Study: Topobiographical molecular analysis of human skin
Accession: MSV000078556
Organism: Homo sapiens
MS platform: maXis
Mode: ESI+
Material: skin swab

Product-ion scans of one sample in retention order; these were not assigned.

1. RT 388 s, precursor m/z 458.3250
127.1468 [12]
133.0857 [16]
165.0864 [15]
209.1150 [14]
247.2050 [16]
315.1783 [82]
316.1793 [18]
317.1835 [12]
441.3178 [100]
442.3191 [31]

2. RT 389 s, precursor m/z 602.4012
133.0845 [18]
177.1109 [18]
233.0737 [21]
261.1072 [61]
365.1332 [100]
366.1348 [37]
381.0918 [55]
382.0915 [21]
598.3935 [17]
600.3848 [42]

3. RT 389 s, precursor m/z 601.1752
105.0327 [13]
133.0835 [23]
163.0725 [13]
232.1319 [13]
261.1046 [17]
265.1568 [13]
337.1100 [12]
365.1329 [100]
366.1340 [21]
593.9185 [30]

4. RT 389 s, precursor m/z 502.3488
133.0846 [19]
177.1105 [22]
291.2328 [17]
359.2034 [56]
360.2107 [20]
407.3351 [100]
424.3613 [36]
425.3632 [16]
485.3458 [100]
486.3484 [26]

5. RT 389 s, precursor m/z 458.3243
133.0810 [9]
201.1124 [9]
209.1140 [14]
291.2244 [10]
313.2335 [12]
315.1789 [100]
316.1785 [17]
441.3196 [72]
442.3175 [17]
444.3317 [8]

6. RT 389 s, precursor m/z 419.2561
105.0323 [41]
133.0818 [22]
163.0731 [100]
164.0725 [23]
177.0886 [18]
239.1416 [20]
337.1045 [18]
371.1999 [15]
401.2079 [22]
417.1855 [54]

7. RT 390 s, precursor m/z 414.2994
121.0625 [22]
163.0740 [13]
177.1084 [12]
199.1196 [10]
271.1537 [100]
272.1580 [25]
273.8021 [10]
361.2743 [9]
397.2896 [20]
398.2939 [13]

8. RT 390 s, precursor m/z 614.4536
111.0424 [31]
133.0843 [61]
221.1341 [30]
337.1064 [32]
415.2527 [52]
595.4347 [65]
597.4562 [100]
598.4625 [42]
599.4767 [25]
612.4633 [87]

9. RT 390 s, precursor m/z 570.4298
177.1088 [30]
221.1349 [20]
271.2623 [21]
315.2813 [27]
371.2286 [37]
551.4095 [26]
552.4122 [36]
553.4285 [100]
554.4351 [37]
568.4464 [42]

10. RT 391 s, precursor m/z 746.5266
223.1603 [40]
228.1447 [45]
265.1634 [48]
345.2076 [38]
483.3672 [100]
484.3713 [71]
528.2935 [38]
662.3651 [43]
729.5291 [97]
744.5352 [55]

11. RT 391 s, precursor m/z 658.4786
133.0819 [70]
177.1095 [75]
221.1410 [43]
353.2209 [49]
459.2738 [50]
459.3051 [52]
639.4648 [60]
641.4845 [100]
642.4836 [60]
656.4916 [89]

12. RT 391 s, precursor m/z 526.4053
133.0839 [26]
177.1076 [17]
271.2687 [13]
315.2838 [15]
327.1993 [39]
365.1317 [13]
507.3837 [30]
509.4033 [100]
510.4041 [27]
524.4160 [17]

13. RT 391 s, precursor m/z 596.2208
105.0315 [39]
133.0840 [14]
149.0582 [100]
163.0732 [75]
193.0842 [70]
194.0865 [10]
221.1127 [10]
341.0989 [54]
369.1294 [9]
399.1408 [22]

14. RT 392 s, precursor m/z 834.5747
128.0570 [53]
134.0862 [56]
172.1027 [53]
275.1956 [51]
370.2019 [51]
381.1960 [58]
471.9427 [56]
487.8085 [64]
817.5928 [100]
832.6000 [60]

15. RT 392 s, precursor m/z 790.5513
133.0856 [27]
134.0885 [23]
221.1335 [22]
271.2541 [18]
674.4857 [19]
705.0775 [21]
773.5599 [100]
774.5601 [41]
787.4879 [22]
788.5460 [29]

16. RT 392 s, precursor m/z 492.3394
133.0829 [13]
395.2236 [12]
483.8472 [100]
484.3480 [60]
484.8518 [23]
486.3253 [34]
486.8246 [32]
489.3579 [10]
490.3091 [29]
490.8102 [19]

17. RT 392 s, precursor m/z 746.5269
133.0828 [43]
315.2853 [19]
353.2132 [22]
365.1442 [24]
483.3663 [82]
484.3717 [31]
485.3728 [24]
729.5340 [100]
730.5392 [41]
744.5421 [35]

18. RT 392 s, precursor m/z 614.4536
133.0855 [29]
221.1386 [21]
337.1021 [32]
354.2235 [17]
415.2489 [36]
595.4383 [32]
597.4561 [100]
598.4609 [48]
599.4650 [17]
612.4689 [45]

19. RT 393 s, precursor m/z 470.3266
133.0845 [17]
370.7342 [15]
373.2091 [20]
461.8333 [100]
462.3373 [40]
462.8367 [18]
464.3134 [50]
464.8171 [23]
468.2919 [31]
468.3882 [18]

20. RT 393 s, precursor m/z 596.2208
105.0311 [46]
133.0850 [14]
149.0583 [66]
163.0740 [100]
164.0757 [14]
193.0833 [42]
221.1168 [26]
341.0983 [37]
342.1039 [11]
415.2492 [9]

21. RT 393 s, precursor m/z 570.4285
133.0832 [16]
177.1095 [35]
261.1030 [11]
271.2621 [14]
315.2832 [15]
371.2271 [19]
551.4175 [12]
553.4288 [100]
554.4285 [15]
568.4396 [14]

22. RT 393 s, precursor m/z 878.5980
118.0917 [57]
133.0819 [100]
177.1095 [84]
309.1863 [59]
371.0744 [59]
455.1125 [59]
558.2967 [57]
693.6155 [61]
817.5851 [59]
863.5930 [61]

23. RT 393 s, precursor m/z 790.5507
133.0819 [24]
221.1392 [26]
315.3097 [23]
373.1954 [21]
375.2684 [21]
471.9123 [20]
591.3527 [28]
773.5665 [100]
774.5678 [39]
788.5642 [32]

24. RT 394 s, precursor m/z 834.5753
133.0832 [33]
143.0318 [10]
235.1679 [11]
309.1910 [16]
355.2345 [10]
685.5109 [14]
817.5866 [100]
818.5884 [35]
819.5848 [21]
832.5812 [11]

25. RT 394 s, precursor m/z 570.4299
133.0828 [67]
221.1356 [22]
243.1536 [23]
283.1747 [29]
309.1891 [31]
371.2214 [47]
538.3318 [25]
553.4285 [100]
554.4339 [38]
568.4330 [32]

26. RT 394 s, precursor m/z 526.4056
133.0847 [19]
177.1101 [22]
221.1344 [13]
265.1594 [12]
327.1988 [52]
328.2002 [14]
507.3888 [20]
509.4008 [100]
510.4037 [25]
511.4046 [9]

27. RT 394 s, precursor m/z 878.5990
120.8799 [47]
147.1098 [38]
184.0693 [37]
355.0135 [41]
391.1861 [38]
405.1221 [37]
548.3184 [40]
655.9639 [37]
861.6243 [100]
862.6145 [60]

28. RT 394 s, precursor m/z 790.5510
133.0834 [29]
177.1090 [32]
221.1427 [21]
315.2849 [18]
337.0995 [12]
421.3401 [15]
663.4604 [14]
773.5626 [100]
774.5628 [35]
775.5684 [18]

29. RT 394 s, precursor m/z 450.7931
113.1313 [32]
348.7195 [31]
351.1975 [27]
351.7009 [25]
439.8220 [83]
440.3222 [69]
440.8243 [26]
442.2985 [100]
442.8018 [61]
448.8374 [26]

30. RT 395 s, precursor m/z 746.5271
133.0827 [30]
177.1116 [22]
221.1376 [18]
265.1614 [22]
271.2591 [14]
353.2152 [16]
547.3157 [14]
729.5356 [100]
730.5349 [49]
731.5419 [19]

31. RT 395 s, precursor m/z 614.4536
133.0845 [10]
177.1104 [17]
221.1378 [15]
265.1637 [15]
337.1003 [10]
353.2140 [9]
415.2506 [22]
499.3543 [12]
597.4526 [100]
598.4569 [50]

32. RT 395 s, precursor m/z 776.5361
133.0858 [58]
177.1102 [46]
257.2414 [36]
265.1613 [54]
309.1876 [58]
591.3609 [55]
759.5410 [100]
760.5561 [35]
761.5551 [40]
773.5638 [90]

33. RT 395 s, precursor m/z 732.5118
133.0845 [53]
177.1109 [47]
221.1325 [72]
301.2694 [28]
315.2856 [32]
345.2968 [24]
715.5167 [100]
716.5226 [61]
729.5338 [95]
730.5327 [26]

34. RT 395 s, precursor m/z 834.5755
133.0843 [36]
417.2122 [21]
598.2601 [23]
625.2604 [23]
625.3002 [23]
635.3882 [29]
773.4023 [21]
817.5847 [100]
818.6019 [37]
819.5974 [21]

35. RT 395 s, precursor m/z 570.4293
133.0835 [35]
177.1102 [31]
221.1373 [17]
265.1584 [13]
315.2845 [19]
353.2103 [12]
371.2260 [32]
553.4277 [100]
554.4327 [47]
555.4351 [13]

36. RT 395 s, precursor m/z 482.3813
133.0834 [17]
141.1107 [9]
177.1100 [32]
221.1370 [22]
283.1723 [57]
284.1738 [16]
464.3599 [11]
465.3761 [100]
466.3792 [18]
467.3948 [10]

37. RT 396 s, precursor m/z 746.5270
133.0843 [38]
177.1101 [14]
221.1355 [13]
265.1637 [15]
315.2827 [24]
547.3344 [10]
729.5320 [100]
730.5380 [41]
731.5253 [12]
744.5476 [12]

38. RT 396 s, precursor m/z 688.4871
133.0842 [26]
177.1092 [31]
265.1619 [11]
301.2770 [10]
353.2099 [14]
503.3022 [25]
671.4912 [100]
672.4980 [47]
685.5030 [32]
686.5132 [21]

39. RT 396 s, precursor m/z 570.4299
133.0853 [18]
177.1109 [29]
221.1356 [15]
271.2589 [10]
283.1716 [10]
371.2245 [23]
538.3333 [12]
553.4276 [100]
554.4304 [35]
568.4398 [10]

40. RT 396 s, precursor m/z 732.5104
133.0844 [54]
177.1112 [51]
249.0786 [38]
265.1581 [42]
271.2573 [29]
315.2939 [30]
353.2177 [42]
715.5203 [84]
729.5323 [78]
730.5414 [100]

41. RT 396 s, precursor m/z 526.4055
127.1458 [6]
133.0836 [30]
177.1094 [17]
221.1368 [13]
327.1967 [39]
328.2013 [7]
494.3131 [7]
509.4013 [100]
510.4064 [37]
511.4094 [11]

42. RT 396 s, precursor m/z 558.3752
102.0645 [19]
133.0829 [78]
261.1121 [18]
276.1561 [16]
377.2128 [23]
549.8892 [100]
550.3889 [59]
550.8927 [17]
552.3680 [30]
556.4384 [21]

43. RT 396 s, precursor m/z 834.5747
133.0817 [25]
161.1204 [26]
177.1102 [39]
221.1357 [35]
271.2604 [41]
353.1990 [29]
702.2397 [25]
817.5825 [100]
818.5983 [56]
819.5889 [43]

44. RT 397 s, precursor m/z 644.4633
133.0842 [25]
177.1107 [36]
257.2460 [20]
301.2731 [15]
459.2804 [17]
561.3931 [22]
562.4022 [18]
627.4681 [100]
628.4698 [35]
641.4807 [31]

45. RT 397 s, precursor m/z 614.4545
133.0841 [9]
177.1090 [15]
227.2351 [7]
271.2615 [8]
315.2868 [9]
415.2522 [18]
416.2508 [7]
597.4547 [100]
598.4584 [52]
599.4600 [7]

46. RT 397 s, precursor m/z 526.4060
133.0845 [32]
177.1122 [17]
221.1344 [20]
271.2612 [12]
309.1906 [11]
315.2861 [16]
327.1989 [30]
509.4026 [100]
510.4056 [34]
511.4067 [19]

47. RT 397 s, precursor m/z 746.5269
97.1020 [13]
133.0862 [25]
177.1076 [13]
271.2578 [12]
309.1899 [15]
315.2862 [10]
353.2114 [11]
688.4885 [10]
729.5348 [100]
730.5414 [41]

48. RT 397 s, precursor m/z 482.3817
133.0834 [25]
177.1091 [26]
199.1225 [13]
221.1343 [13]
271.2604 [10]
283.1729 [36]
315.2906 [9]
384.2356 [10]
465.3757 [100]
466.3805 [24]

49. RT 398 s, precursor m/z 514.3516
133.0835 [33]
406.2424 [14]
414.7623 [21]
495.3802 [16]
505.8616 [100]
506.3668 [51]
506.8641 [16]
508.3382 [29]
508.8365 [18]
512.4141 [25]

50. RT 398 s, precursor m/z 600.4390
133.0851 [27]
177.1091 [30]
221.1360 [18]
301.2718 [20]
309.1909 [12]
365.1363 [19]
415.2515 [16]
583.4390 [100]
584.4440 [51]
598.4648 [15]

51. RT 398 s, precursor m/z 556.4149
133.0837 [22]
177.1093 [19]
221.1349 [14]
257.2449 [15]
265.1628 [12]
301.2731 [9]
371.2252 [21]
372.2298 [7]
539.4129 [100]
540.4154 [25]

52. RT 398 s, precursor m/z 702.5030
133.0835 [33]
163.0777 [14]
221.1345 [18]
365.1353 [14]
503.3055 [20]
605.4202 [91]
606.4230 [37]
607.4277 [15]
685.5049 [100]
686.5110 [41]

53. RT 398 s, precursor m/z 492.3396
133.0840 [16]
384.2344 [8]
392.7451 [24]
395.2251 [14]
483.8482 [100]
484.3496 [64]
484.8519 [11]
486.3287 [23]
486.8295 [15]
487.3282 [9]

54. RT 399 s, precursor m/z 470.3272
133.0840 [23]
362.2206 [15]
370.7346 [21]
373.2105 [21]
461.8351 [100]
462.3347 [41]
462.8378 [18]
464.3128 [48]
464.8144 [15]
468.3870 [15]

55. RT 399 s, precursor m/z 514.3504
133.0836 [13]
414.7639 [4]
417.2412 [5]
495.3852 [26]
496.3877 [9]
505.8589 [19]
506.3649 [11]
508.3375 [9]
508.8393 [4]
512.4128 [100]

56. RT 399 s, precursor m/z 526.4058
133.0845 [22]
177.1101 [12]
221.1354 [8]
271.2589 [6]
315.2869 [6]
327.2000 [33]
328.2029 [6]
509.4030 [100]
510.4069 [28]
511.4101 [5]

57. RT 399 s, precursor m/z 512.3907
133.0846 [23]
177.1104 [23]
221.1367 [11]
257.2467 [15]
327.1994 [31]
328.2039 [8]
495.3881 [100]
496.3894 [30]
497.3970 [8]
505.8583 [9]

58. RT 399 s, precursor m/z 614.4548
133.0838 [11]
177.1099 [25]
221.1359 [9]
271.2626 [8]
315.2867 [10]
415.2495 [19]
416.2587 [7]
597.4567 [100]
598.4581 [35]
599.4609 [19]

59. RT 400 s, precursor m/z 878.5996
116.0589 [19]
133.0845 [69]
177.1101 [22]
485.2894 [24]
503.2985 [23]
781.5217 [57]
795.5565 [54]
861.6145 [100]
862.6170 [41]
863.6179 [34]

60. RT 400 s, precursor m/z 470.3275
133.0846 [11]
177.1112 [10]
370.7342 [13]
451.3611 [67]
452.3668 [20]
461.8355 [48]
462.3385 [25]
462.8368 [11]
464.3111 [27]
468.3871 [100]

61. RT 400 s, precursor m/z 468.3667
133.0839 [47]
177.1111 [18]
221.1359 [12]
257.2439 [22]
283.1717 [35]
362.2214 [13]
370.7324 [12]
451.3597 [100]
452.3617 [25]
453.3620 [9]

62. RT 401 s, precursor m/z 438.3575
127.1444 [5]
133.0845 [26]
177.1098 [13]
199.1208 [5]
221.1351 [4]
239.1471 [62]
240.1507 [7]
271.2585 [4]
421.3493 [100]
422.3533 [29]

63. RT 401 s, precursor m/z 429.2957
133.0850 [100]
144.0776 [36]
177.1085 [96]
188.1022 [44]
189.0484 [32]
210.1158 [47]
221.1370 [33]
251.0813 [41]
318.1980 [34]
329.1832 [39]

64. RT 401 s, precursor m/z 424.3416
133.0845 [28]
177.1115 [38]
213.2197 [9]
239.1459 [39]
240.1498 [10]
257.2468 [7]
318.1923 [10]
407.3336 [100]
408.3374 [21]
409.3434 [8]

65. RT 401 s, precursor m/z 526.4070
133.0843 [22]
177.1108 [18]
221.1365 [9]
271.2607 [7]
315.2873 [10]
327.1993 [57]
328.2039 [11]
509.4030 [100]
510.4065 [32]
511.4132 [12]

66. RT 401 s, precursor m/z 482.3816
133.0844 [17]
177.1107 [15]
183.2088 [5]
221.1369 [9]
271.2614 [9]
283.1722 [48]
284.1771 [9]
315.2864 [7]
465.3766 [100]
466.3808 [28]

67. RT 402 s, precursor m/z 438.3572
133.0842 [13]
177.1096 [15]
195.1183 [7]
221.1380 [5]
239.1467 [73]
240.1489 [8]
271.2609 [10]
315.2920 [7]
421.3499 [100]
422.3542 [30]

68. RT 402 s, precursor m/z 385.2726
89.0592 [26]
102.0656 [25]
133.0842 [100]
145.0156 [26]
189.0389 [29]
207.0508 [36]
211.1984 [25]
227.1000 [35]
371.9021 [29]
383.2698 [74]

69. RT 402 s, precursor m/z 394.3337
127.1458 [7]
133.0835 [18]
151.0971 [6]
177.0909 [7]
177.1096 [14]
195.1203 [87]
196.1255 [9]
271.2583 [5]
377.3229 [100]
378.3247 [22]

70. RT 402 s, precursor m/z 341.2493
105.0315 [33]
133.0830 [5]
139.0510 [6]
151.1180 [6]
161.0940 [15]
163.0745 [100]
205.1211 [18]
319.2122 [5]
323.2184 [7]
339.1086 [14]

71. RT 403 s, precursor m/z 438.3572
133.0834 [24]
177.1099 [10]
183.2079 [4]
195.1179 [5]
239.1472 [95]
240.1500 [13]
315.2830 [5]
421.3506 [100]
422.3531 [22]
423.3516 [4]

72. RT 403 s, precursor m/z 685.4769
133.0837 [90]
177.1093 [100]
183.2088 [69]
221.1340 [51]
265.1597 [26]
271.2598 [63]
315.2868 [75]
325.1977 [37]
353.2153 [32]
503.3051 [67]

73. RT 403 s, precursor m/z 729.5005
133.0849 [100]
177.1115 [92]
183.2090 [62]
221.1351 [52]
265.1622 [50]
271.2594 [51]
309.1876 [46]
315.2856 [61]
547.3312 [47]
548.3329 [39]

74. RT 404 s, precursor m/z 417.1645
105.0329 [97]
106.0342 [39]
112.0440 [35]
133.0832 [41]
177.0901 [37]
257.0672 [100]
275.0795 [63]
293.0940 [42]
318.1920 [76]
415.2732 [47]

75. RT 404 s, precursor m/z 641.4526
133.0835 [44]
177.1114 [33]
221.1361 [24]
265.1650 [20]
271.2603 [15]
325.1965 [100]
326.2029 [32]
337.1032 [94]
338.1055 [18]
459.2755 [37]

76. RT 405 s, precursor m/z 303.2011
117.0161 [6]
145.0844 [100]
146.0892 [10]
147.0930 [8]
155.0686 [6]
191.0892 [6]
201.1464 [23]
213.1938 [7]
221.1334 [7]
261.8586 [6]

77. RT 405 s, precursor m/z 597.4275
133.0837 [83]
177.1115 [80]
183.2065 [22]
221.1359 [55]
265.1622 [47]
271.2619 [56]
315.2864 [42]
415.2510 [100]
416.2529 [47]
553.4262 [23]

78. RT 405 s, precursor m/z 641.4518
133.0839 [62]
177.1103 [58]
183.2056 [24]
221.1370 [52]
265.1632 [26]
271.2604 [35]
325.1971 [100]
337.1028 [94]
338.1047 [36]
459.2775 [83]

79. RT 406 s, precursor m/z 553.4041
133.0846 [71]
177.1105 [46]
221.1365 [17]
265.1635 [15]
271.2616 [17]
283.1719 [17]
315.2891 [15]
327.1997 [17]
371.2248 [100]
372.2281 [15]

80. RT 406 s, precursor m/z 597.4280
117.0880 [17]
133.0839 [88]
177.1100 [100]
183.2089 [27]
221.1355 [34]
265.1617 [20]
271.2629 [35]
315.2904 [34]
415.2519 [76]
416.2571 [23]

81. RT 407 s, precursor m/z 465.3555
127.1460 [11]
133.0842 [74]
177.1093 [46]
183.2066 [10]
195.1201 [12]
221.1386 [9]
227.2339 [9]
239.1495 [9]
283.1726 [100]
284.1742 [11]

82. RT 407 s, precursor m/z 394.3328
133.0844 [20]
134.0855 [3]
151.0948 [4]
177.1094 [12]
183.2072 [4]
195.1211 [100]
196.1238 [8]
377.3243 [61]
378.3269 [13]
379.3300 [3]

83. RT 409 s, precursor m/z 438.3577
133.0838 [17]
177.1098 [7]
183.2090 [4]
195.1215 [3]
221.1367 [4]
239.1470 [81]
240.1499 [11]
421.3500 [100]
422.3539 [20]
423.3561 [5]

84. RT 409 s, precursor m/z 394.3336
107.0675 [3]
133.0847 [18]
134.0860 [3]
177.1093 [8]
195.1206 [100]
196.1240 [14]
197.1275 [3]
377.3234 [77]
378.3275 [24]
379.3311 [3]

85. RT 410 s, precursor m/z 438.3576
133.0841 [18]
177.1100 [12]
183.2079 [5]
195.1203 [4]
221.1361 [3]
239.1472 [100]
240.1494 [10]
421.3504 [90]
422.3532 [23]
423.3565 [4]

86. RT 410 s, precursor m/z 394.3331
113.1307 [3]
133.0850 [22]
151.0935 [4]
177.1104 [16]
183.2103 [4]
195.1208 [100]
196.1250 [12]
197.1230 [3]
377.3234 [75]
378.3268 [19]

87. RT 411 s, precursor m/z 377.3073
113.1306 [7]
127.1451 [8]
133.0836 [51]
151.0935 [7]
177.1075 [9]
183.2101 [7]
191.0695 [5]
195.0613 [5]
195.1197 [100]
197.1215 [4]

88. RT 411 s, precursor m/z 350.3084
91.0553 [4]
127.1435 [5]
133.0843 [23]
134.0852 [5]
151.0948 [100]
152.0982 [17]
153.0992 [4]
183.2098 [8]
295.1419 [5]
333.2967 [37]

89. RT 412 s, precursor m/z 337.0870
120.9914 [68]
152.0972 [71]
181.0339 [89]
298.0661 [93]
309.0709 [79]
325.1395 [82]
334.1891 [68]
335.1971 [100]
335.2456 [71]

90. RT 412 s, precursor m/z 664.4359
119.0789 [19]
178.1590 [23]
215.0382 [22]
365.1299 [56]
435.2384 [21]
481.2350 [22]
643.4798 [27]
660.5109 [100]
661.5154 [92]
662.5087 [24]

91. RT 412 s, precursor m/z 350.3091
105.0722 [5]
127.1451 [6]
133.0854 [10]
151.0945 [100]
152.0976 [17]
227.2356 [5]
271.2650 [6]
333.2983 [21]
334.3041 [15]
342.7002 [5]

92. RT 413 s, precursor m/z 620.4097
178.0901 [68]
229.0917 [65]
321.0121 [65]
417.0660 [65]
472.3401 [65]
600.4615 [87]
617.2921 [92]
617.4843 [100]
618.2944 [95]
618.5345 [87]

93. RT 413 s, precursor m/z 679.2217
155.0885 [5]
337.1015 [79]
338.1030 [6]
339.1090 [9]
365.1342 [100]
366.1372 [23]
367.1362 [6]
500.3945 [5]
623.5911 [5]
677.4684 [8]

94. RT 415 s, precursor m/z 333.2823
103.0522 [6]
105.0313 [22]
106.0357 [10]
107.0657 [6]
133.0845 [9]
149.0581 [100]
150.0610 [12]
151.0944 [23]
268.1762 [9]
331.1649 [8]

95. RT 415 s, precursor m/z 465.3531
133.0848 [47]
134.0869 [10]
177.1100 [18]
184.2151 [8]
227.2327 [10]
239.1456 [8]
265.1644 [7]
271.2607 [15]
283.1718 [100]
284.1748 [16]

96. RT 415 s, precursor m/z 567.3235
105.0326 [19]
177.1111 [70]
195.1197 [19]
221.1384 [35]
243.1599 [20]
371.2263 [25]
435.2261 [20]
509.4088 [25]
553.4296 [100]
554.4307 [46]

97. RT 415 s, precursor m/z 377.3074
97.1040 [8]
111.1136 [14]
113.1297 [11]
127.1465 [8]
133.0846 [54]
151.0952 [9]
152.0889 [9]
177.1096 [36]
195.1201 [100]
196.1203 [16]

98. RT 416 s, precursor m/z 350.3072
113.1325 [5]
119.0830 [5]
133.0840 [18]
134.0862 [6]
151.0947 [100]
152.0994 [9]
331.2518 [3]
333.2976 [18]
334.2999 [8]
339.1725 [3]

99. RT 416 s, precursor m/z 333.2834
105.0309 [35]
106.0341 [7]
133.0829 [14]
134.1046 [6]
149.0573 [100]
150.0611 [26]
151.0936 [52]
286.8737 [8]
331.1881 [7]
331.2627 [10]

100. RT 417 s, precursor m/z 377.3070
107.0686 [8]
113.1367 [9]
133.0842 [54]
151.0939 [10]
152.0948 [7]
177.1107 [21]
183.2081 [10]
195.1212 [100]
196.1250 [8]
271.2623 [9]
